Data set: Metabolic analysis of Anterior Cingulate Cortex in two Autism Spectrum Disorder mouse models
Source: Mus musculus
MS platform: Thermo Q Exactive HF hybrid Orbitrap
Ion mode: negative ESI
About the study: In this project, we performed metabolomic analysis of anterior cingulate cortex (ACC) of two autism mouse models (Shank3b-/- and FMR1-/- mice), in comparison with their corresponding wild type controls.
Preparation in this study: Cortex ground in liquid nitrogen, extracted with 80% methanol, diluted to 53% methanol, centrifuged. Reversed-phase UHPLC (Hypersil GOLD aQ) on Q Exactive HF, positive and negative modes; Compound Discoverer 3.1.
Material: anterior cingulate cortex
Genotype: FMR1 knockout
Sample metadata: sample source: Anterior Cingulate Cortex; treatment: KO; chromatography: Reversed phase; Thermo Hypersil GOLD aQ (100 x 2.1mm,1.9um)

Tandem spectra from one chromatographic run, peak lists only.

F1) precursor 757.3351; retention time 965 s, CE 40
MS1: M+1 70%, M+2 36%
strong (>30%): 115.9212 130.9444
medium (5-30%): 302.3022 323.8224 495.8431 195.9692 699.0968 302.2680 636.9183 83.0319 67.9379

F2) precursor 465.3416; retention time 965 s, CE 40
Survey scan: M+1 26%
strong (>30%): 465.3459 96.9604
medium (5-30%): 59.0140 337.1846 302.3075 351.2020
weak (<5%): 78.9591 323.1702

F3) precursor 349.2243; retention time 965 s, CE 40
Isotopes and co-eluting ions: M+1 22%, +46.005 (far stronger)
strong (>30%): 349.2245
medium (5-30%): 317.1964 304.9131 243.9407

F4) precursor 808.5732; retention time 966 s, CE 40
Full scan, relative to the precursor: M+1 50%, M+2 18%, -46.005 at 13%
strong (>30%): 255.2336 78.9593 302.2877 152.9960 281.2492
medium (5-30%): 417.2411 721.4739 125.0011 642.7132 615.3501 472.4162 96.9699 238.2316 156.9053 244.2342 92.9901

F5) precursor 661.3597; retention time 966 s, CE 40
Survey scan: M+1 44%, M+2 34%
strong (>30%): 302.2876 285.3375 122.1375 118.1296 73.0805 325.0325

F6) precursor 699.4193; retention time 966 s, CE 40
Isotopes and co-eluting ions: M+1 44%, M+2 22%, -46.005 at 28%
strong (>30%): 302.2820 395.1757 455.1424 423.1180 639.3954 281.2501
medium (5-30%): 194.7677 592.1855 628.7890 255.2380 238.2919 120.0498 123.0747

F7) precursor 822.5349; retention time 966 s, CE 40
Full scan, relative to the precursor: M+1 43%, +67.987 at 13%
strong (>30%): 822.5397 255.2333 302.2813 283.2646 748.5706 256.2369 96.9600 78.9593
medium (5-30%): 59.0140 61.9881 359.2215

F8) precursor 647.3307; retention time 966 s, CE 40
strong (>30%): 647.3306 255.2330 391.2253
medium (5-30%): 152.9961 78.9596 302.3062 75.8789

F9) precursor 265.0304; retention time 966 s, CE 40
strong (>30%): 133.0096 96.9606
medium (5-30%): 59.0141 131.0151 249.0960 221.0250 226.2500

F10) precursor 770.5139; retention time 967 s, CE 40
strong (>30%): 302.3008 327.2331 78.9594 255.2331 116.9292 564.2194
medium (5-30%): 385.7747 437.1387 559.1544 171.1684 350.9328 763.0653 202.7826

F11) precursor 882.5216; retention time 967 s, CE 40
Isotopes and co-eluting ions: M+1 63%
strong (>30%): 78.9592 152.9960 488.8172 283.2637 874.2878 655.6124
medium (5-30%): 129.9012 202.8049

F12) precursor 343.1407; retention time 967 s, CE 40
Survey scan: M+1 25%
strong (>30%): 343.1412 302.2842 177.9037
medium (5-30%): 176.8952 99.9259 115.9214 202.9890 330.8086

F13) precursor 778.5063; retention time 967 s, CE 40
strong (>30%): 331.2651 302.3060 255.2332 78.9594
medium (5-30%): 392.3178 718.5498 275.2774 152.9973 114.8901

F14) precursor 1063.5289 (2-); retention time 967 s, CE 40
strong (>30%): 290.0885 1544.8733 917.9769 917.4713 788.2707 1545.8542
medium (5-30%): 302.3011 952.9003 1551.9847 607.1105 693.4467 291.0939 575.1404 233.1866 357.4873 185.4113

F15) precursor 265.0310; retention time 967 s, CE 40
strong (>30%): 133.0093
medium (5-30%): 96.9601 221.0237 265.0280 131.0145 55.9158 206.9245 116.9275 53.0806

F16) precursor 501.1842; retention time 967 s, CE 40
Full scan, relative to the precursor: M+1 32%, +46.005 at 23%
strong (>30%): 501.1819 496.4830 172.9758 326.8204 84.0834 88.0969

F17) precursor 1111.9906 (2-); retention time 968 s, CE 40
strong (>30%): 1111.9788 302.3123 302.2701 290.0884
medium (5-30%): 250.9800 1570.7719 1100.8085 208.0832

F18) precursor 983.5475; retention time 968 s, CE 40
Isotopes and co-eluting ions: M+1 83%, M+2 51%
strong (>30%): 115.9211
medium (5-30%): 130.9450 348.0566 660.2849 125.9805 282.1056

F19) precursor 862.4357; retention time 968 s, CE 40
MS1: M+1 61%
strong (>30%): 78.9592 302.2784 196.8953 255.2342
medium (5-30%): 179.8926 518.1947 99.9261 115.9210 469.3459 196.0399 149.1296 61.9223 281.2473 188.8346

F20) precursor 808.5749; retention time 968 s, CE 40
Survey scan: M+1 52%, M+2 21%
strong (>30%): 255.2329 78.9596 281.2490
medium (5-30%): 673.4859 152.9963 302.2878 419.2572 96.9606 145.9937

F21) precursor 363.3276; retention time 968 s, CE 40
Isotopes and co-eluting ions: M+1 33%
strong (>30%): 363.3277
medium (5-30%): 170.0156

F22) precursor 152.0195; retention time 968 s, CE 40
strong (>30%): 132.0132 133.0098
medium (5-30%): 152.0201
weak (<5%): 114.1386

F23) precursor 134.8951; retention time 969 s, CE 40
strong (>30%): 134.8950
medium (5-30%): 99.9262
weak (<5%): 120.9779 129.9142

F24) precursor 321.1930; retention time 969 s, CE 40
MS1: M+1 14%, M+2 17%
strong (>30%): 321.1924 76.9703 303.1821
medium (5-30%): 94.9812 150.9902 74.9913 287.1508 130.0200
weak (<5%): 183.8844 279.9451 269.0081 51.9453

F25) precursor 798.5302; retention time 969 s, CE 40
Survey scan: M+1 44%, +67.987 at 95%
strong (>30%): 302.2784 798.5292 78.9592 283.2663 717.0775 335.2269
medium (5-30%): 215.0400

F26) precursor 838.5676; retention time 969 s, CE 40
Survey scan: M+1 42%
strong (>30%): 281.2491 283.2660 59.0139 78.9591 303.2339
medium (5-30%): 301.2192 764.5003 152.9955 80.9670 787.4704

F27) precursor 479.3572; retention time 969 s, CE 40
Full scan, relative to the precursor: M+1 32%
strong (>30%): 479.3599
medium (5-30%): 453.8828 214.2271 303.7641 112.8977 116.9290

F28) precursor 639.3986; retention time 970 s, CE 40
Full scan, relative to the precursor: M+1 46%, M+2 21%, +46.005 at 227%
strong (>30%): 395.1755 363.1499 639.3984
weak (<5%): 224.9709 379.1439 381.1597 623.3682 607.3752 450.2795 580.7133 611.4583 395.2266 67.0278 62.0260

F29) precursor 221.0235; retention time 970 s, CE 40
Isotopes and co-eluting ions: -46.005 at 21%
strong (>30%): 221.0238
medium (5-30%): 89.0024
weak (<5%): 59.9368

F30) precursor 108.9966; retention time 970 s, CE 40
strong (>30%): 76.9703
medium (5-30%): 108.9966 94.9809 60.9753 90.9857

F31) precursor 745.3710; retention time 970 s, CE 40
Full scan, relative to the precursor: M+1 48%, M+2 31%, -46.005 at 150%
strong (>30%): 281.2498 255.2351 685.3500 501.0959 282.2540 256.2379 302.3024 78.9592
medium (5-30%): 423.1159 441.1310 131.9994

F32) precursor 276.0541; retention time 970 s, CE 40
strong (>30%): 131.0144 130.0176 276.0568 145.0302 232.0491
medium (5-30%): 147.1175 144.0334 116.0971 63.0602

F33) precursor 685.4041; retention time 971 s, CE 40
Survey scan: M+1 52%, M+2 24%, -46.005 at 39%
strong (>30%): 381.1605 625.3830 363.1497
medium (5-30%): 365.1284 441.1245 210.9559 423.1151 459.1377
weak (<5%): 270.9229 625.2755 80.9680 58.0389 172.9611 325.7245 129.1696 162.9778

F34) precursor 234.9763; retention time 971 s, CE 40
strong (>30%): 59.0140
weak (<5%): 148.9391 207.9520 234.9762 103.0019 190.9865 191.9850 89.9262

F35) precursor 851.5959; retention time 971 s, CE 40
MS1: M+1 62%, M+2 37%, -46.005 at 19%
strong (>30%): 607.3734 851.5867
medium (5-30%): 363.1497 437.1653 683.1734 694.7518 512.3627 258.8496

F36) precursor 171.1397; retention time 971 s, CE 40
strong (>30%): 171.1395
medium (5-30%): 151.0042

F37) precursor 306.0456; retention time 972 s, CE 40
strong (>30%): 288.0360 302.3075 175.0223 174.0249 131.0140

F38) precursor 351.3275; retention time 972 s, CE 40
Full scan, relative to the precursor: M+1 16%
strong (>30%): 351.3280
medium (5-30%): 323.9863 310.9793 193.8001 259.3067 53.0034

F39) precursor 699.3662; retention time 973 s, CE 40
strong (>30%): 281.2493 699.3600 255.2338
medium (5-30%): 302.3087 455.1410 395.1742 639.3955 78.9593 284.9377 423.1173 121.9695 96.9496 107.8457

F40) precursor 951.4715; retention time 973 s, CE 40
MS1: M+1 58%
strong (>30%): 78.9592 302.2795 951.4620 645.3503
medium (5-30%): 245.9375 649.5099 254.7279 85.9285

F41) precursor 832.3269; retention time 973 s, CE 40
strong (>30%): 59.0140 302.2828 281.2509 78.9592 255.2319
medium (5-30%): 758.5298 666.0357 676.8795 202.9895 133.8965 152.9959 166.8568

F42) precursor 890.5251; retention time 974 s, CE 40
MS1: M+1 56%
strong (>30%): 115.9211 130.9447
medium (5-30%): 302.2793
weak (<5%): 438.4210 395.9826 299.1278 71.9163 265.1539 78.9595 190.1012

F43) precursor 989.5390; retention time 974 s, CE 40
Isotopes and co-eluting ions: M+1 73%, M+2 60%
strong (>30%): 501.0927 745.3099
medium (5-30%): 727.3040 794.1548 520.5733 272.8014 363.8875 202.9951

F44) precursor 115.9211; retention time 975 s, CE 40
strong (>30%): 115.9210 99.9261
weak (<5%): 100.9262

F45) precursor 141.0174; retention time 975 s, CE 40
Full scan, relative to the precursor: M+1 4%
strong (>30%): 59.0140
medium (5-30%): 52.0582 54.9216 80.9768 88.0279

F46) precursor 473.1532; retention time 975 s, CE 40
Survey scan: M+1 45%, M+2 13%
strong (>30%): 473.1513
medium (5-30%): 228.9304 302.3065 423.1161 455.1412 270.9241 441.1310 129.9122 203.9649 300.0645 73.0784

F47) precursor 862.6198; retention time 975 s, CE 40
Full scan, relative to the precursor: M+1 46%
strong (>30%): 281.2494 78.9592 302.2847 283.2656
medium (5-30%): 529.5045 125.0018

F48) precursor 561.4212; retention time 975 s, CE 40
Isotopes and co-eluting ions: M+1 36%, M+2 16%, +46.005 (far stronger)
strong (>30%): 561.4186
medium (5-30%): 270.9924 193.9013 172.9658 65.9361

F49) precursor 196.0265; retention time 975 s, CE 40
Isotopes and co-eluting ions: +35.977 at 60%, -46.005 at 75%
strong (>30%): 132.0135 133.0097 176.0203 178.0161 177.0154
medium (5-30%): 55.9555

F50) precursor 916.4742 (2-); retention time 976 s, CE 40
strong (>30%): 916.4728
medium (5-30%): 290.0888 1542.8553 1543.8822 302.3056 842.5474
weak (<5%): 138.0569 142.0512 255.2341 126.0567 154.0516 1265.3566 152.9958 184.0812 1497.5947 283.2657 229.1105 140.9751

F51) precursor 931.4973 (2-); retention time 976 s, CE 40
strong (>30%): 931.4987
medium (5-30%): 290.0889 302.2950 1572.8922 1573.8932 138.0553
weak (<5%): 154.0511 142.0520 341.1608 849.7803 699.8521 168.0684 271.9358 341.1146

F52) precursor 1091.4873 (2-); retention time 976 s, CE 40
strong (>30%): 1091.4836 290.0888
medium (5-30%): 1892.8694 1893.8761 302.2832 638.1038 347.0079 346.0099
weak (<5%): 1891.8861 980.9359 637.0972 822.7695 160.1693 684.6385 462.3476 417.1098

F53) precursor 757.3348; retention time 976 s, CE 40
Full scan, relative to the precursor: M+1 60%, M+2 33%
strong (>30%): 115.9213 302.2842 130.9448
medium (5-30%): 78.9597 452.0406 283.2648 440.2930 304.1965

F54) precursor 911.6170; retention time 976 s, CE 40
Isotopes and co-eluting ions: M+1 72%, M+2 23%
strong (>30%): 302.3121 607.3701 851.5961 302.2727 352.0083 619.9026 202.0407

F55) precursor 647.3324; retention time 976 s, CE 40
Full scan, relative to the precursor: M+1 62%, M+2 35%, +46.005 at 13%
strong (>30%): 647.3278
medium (5-30%): 255.2331 149.1272 65.0466 521.6131

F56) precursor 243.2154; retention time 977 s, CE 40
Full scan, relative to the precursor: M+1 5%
strong (>30%): 243.2154
medium (5-30%): 142.9255 227.1845 141.9285
weak (<5%): 95.0244

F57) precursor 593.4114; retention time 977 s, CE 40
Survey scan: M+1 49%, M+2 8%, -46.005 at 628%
strong (>30%): 302.3043 292.5636 234.6957 411.1112 69.3438
medium (5-30%): 60.3942 60.2870

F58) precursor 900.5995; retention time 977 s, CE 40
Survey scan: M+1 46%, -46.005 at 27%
strong (>30%): 302.2954 826.5541 141.0175 283.2679 790.6590 422.9511 119.8832 368.2244
medium (5-30%): 90.9682

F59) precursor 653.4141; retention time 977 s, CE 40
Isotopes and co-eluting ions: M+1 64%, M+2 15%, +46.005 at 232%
strong (>30%): 409.1926 653.4112
medium (5-30%): 302.3061 302.2721 169.1703 454.8711 73.0870 651.3777

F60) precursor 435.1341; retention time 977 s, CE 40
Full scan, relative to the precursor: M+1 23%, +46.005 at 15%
strong (>30%): 435.1322 192.9221 265.9363 152.9955
medium (5-30%): 190.1194 277.1459 330.1691 112.0077

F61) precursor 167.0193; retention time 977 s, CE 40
strong (>30%): 147.0256 153.0051
medium (5-30%): 134.9929 136.1712 71.0642 144.1239 62.9143

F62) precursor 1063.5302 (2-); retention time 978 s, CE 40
strong (>30%): 290.0890 917.9825 917.4808 1544.8525 1545.8571 918.4831
medium (5-30%): 1049.5038 1059.7670 1546.8663 190.5552 201.2414

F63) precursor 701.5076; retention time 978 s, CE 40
strong (>30%): 283.2656 302.2898 701.5157 78.9593 255.2336 281.2497 152.9965 282.2538 419.2572
medium (5-30%): 256.2374 174.1923 437.2661 281.1455 187.7922 126.1173 171.0625
